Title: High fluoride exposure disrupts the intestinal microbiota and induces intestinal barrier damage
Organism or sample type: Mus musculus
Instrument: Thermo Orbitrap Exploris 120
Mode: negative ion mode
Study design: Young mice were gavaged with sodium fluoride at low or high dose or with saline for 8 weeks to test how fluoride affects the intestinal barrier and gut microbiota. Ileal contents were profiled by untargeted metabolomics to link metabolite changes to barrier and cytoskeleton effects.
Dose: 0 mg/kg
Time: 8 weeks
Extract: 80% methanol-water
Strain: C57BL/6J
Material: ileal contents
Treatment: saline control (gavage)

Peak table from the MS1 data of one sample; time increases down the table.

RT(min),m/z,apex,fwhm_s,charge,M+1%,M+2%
6.87,427.199,1.2e6,3,1,21,-
6.87,116.921,1.4e6,3,-,-,-
6.87,405.313,1.1e6,4,-,-,-
6.87,640.469,7.0e5,2,-,-,-
6.87,113.926,6.9e5,9,-,-,-
6.87,604.507,5.5e5,3,-,-,-
6.88,341.142,1.1e6,2,1,28,-
6.88,132.868,8.7e5,27,-,-,-
6.88,541.446,8.3e5,3,-,-,-
6.88,192.928,4.5e5,7,-,-,-
6.88,529.119,1.7e6,3,1,45,16
6.88,834.630,9.3e5,7,-,-,-
6.88,600.494,4.4e5,4,-,-,-
6.89,412.288,1.2e6,2,1,33,-
6.89,512.213,7.5e5,2,1,48,-
6.89,726.439,5.8e5,5,1,62,-
6.89,354.300,4.6e5,2,-,-,-
6.89,100.930,1.2e6,3,-,-,-
6.89,144.917,7.7e5,2,-,-,-
6.89,593.405,4.5e5,3,-,-,-
6.90,599.500,1.5e6,4,-,-,-
6.91,416.150,5.8e5,2,-,-,-
6.91,433.153,2.8e6,3,1,34,14
6.91,373.197,1.1e6,3,-,-,-
6.91,799.539,6.8e5,2,-,-,-
6.91,423.259,5.3e5,3,-,-,-
6.92,195.811,1.4e6,11,-,-,-
6.92,94.809,7.7e5,3,-,-,-
6.92,396.224,1.6e6,2,1,22,-
6.92,703.572,1.3e6,3,1,55,18
6.92,418.244,5.1e5,3,-,-,-
6.92,409.244,5.0e5,3,-,-,-
6.93,299.259,5.9e5,4,-,-,-
6.94,197.808,1.9e6,10,-,-,-
6.94,244.848,6.5e5,16,-,-,-
6.94,144.917,5.2e5,4,-,-,-
6.94,199.805,9.8e5,11,-,-,-
6.94,429.173,5.1e5,2,-,-,-
6.95,155.865,4.6e5,10,-,-,-
6.96,102.938,6.2e5,2,-,-,-
6.96,144.929,4.9e5,7,-,-,-
6.96,540.347,4.5e5,8,-,-,-
6.97,200.858,2.4e6,20,-,-,-
6.97,153.868,6.3e5,12,-,-,-
6.98,234.819,1.1e6,15,-,-,-
7.00,100.939,7.8e5,3,-,-,-
7.00,102.938,6.7e5,1,1,14,-
7.00,201.859,6.1e5,19,-,-,-
7.01,455.246,1.3e6,6,1,34,-
7.01,410.207,6.6e5,5,1,24,-
7.01,144.931,4.8e5,6,-,-,-
7.02,567.462,2.7e6,4,1,43,10
7.02,405.173,3.6e6,3,1,28,6
7.03,409.204,2.2e6,5,-,-,-
7.03,100.929,9.1e5,5,-,-,-
7.03,672.406,8.1e5,16,-,-,-
7.03,617.518,6.1e5,11,-,-,-
7.03,395.352,4.4e5,9,-,-,-
7.04,100.929,7.3e5,5,-,-,-
7.04,402.300,1.0e6,3,1,32,-
7.04,380.316,5.0e5,3,1,31,-
7.05,606.484,5.6e5,9,-,-,-
7.05,687.519,5.3e5,4,1,46,-
7.08,688.445,5.7e5,11,1,59,-
7.09,407.247,1.9e6,6,1,30,7
7.09,616.515,1.3e6,10,-,-,-
7.10,379.321,9.0e5,6,1,29,-
7.10,144.916,4.6e5,10,-,-,-
7.13,624.521,1.4e6,10,-,-,-
7.13,696.450,7.3e5,10,1,51,18
7.14,112.985,2.4e6,29,-,-,-
7.14,714.416,4.6e5,9,1,62,-
7.14,100.929,6.0e5,7,-,-,-
7.15,625.523,6.5e5,10,-,-,-
7.15,439.200,5.5e5,2,1,25,-
7.17,481.262,1.3e6,8,-,-,-
7.18,482.265,4.7e5,8,-,-,-
7.19,428.316,2.7e6,3,1,30,5
7.19,528.242,7.0e5,3,1,35,11
7.20,117.928,2.2e6,5,-,-,-
7.20,377.272,4.8e5,5,-,-,-
7.20,405.173,1.0e6,3,1,30,-
7.22,399.184,7.7e5,4,-,-,-
7.24,98.939,3.5e6,3,-,-,-
7.24,284.841,5.3e5,15,-,-,-
7.28,706.436,4.9e5,4,1,51,-
7.29,696.406,9.2e5,7,1,42,37
7.29,312.835,3.1e6,27,1,24,-
7.29,102.938,1.1e6,2,-,-,-
7.29,533.291,7.7e5,17,1,36,-
7.29,451.340,6.7e5,12,1,35,-
7.30,690.579,7.0e5,4,-,-,-
7.30,100.926,5.0e5,3,-,-,-
7.30,411.220,2.1e6,4,1,34,-
7.30,419.329,7.2e5,3,1,31,-
7.31,572.481,3.6e6,4,1,39,31
7.31,394.332,1.1e6,4,1,29,-
7.31,521.493,9.4e5,6,1,39,-
7.31,635.416,6.6e5,3,1,53,-
7.31,714.507,6.0e5,6,1,57,-
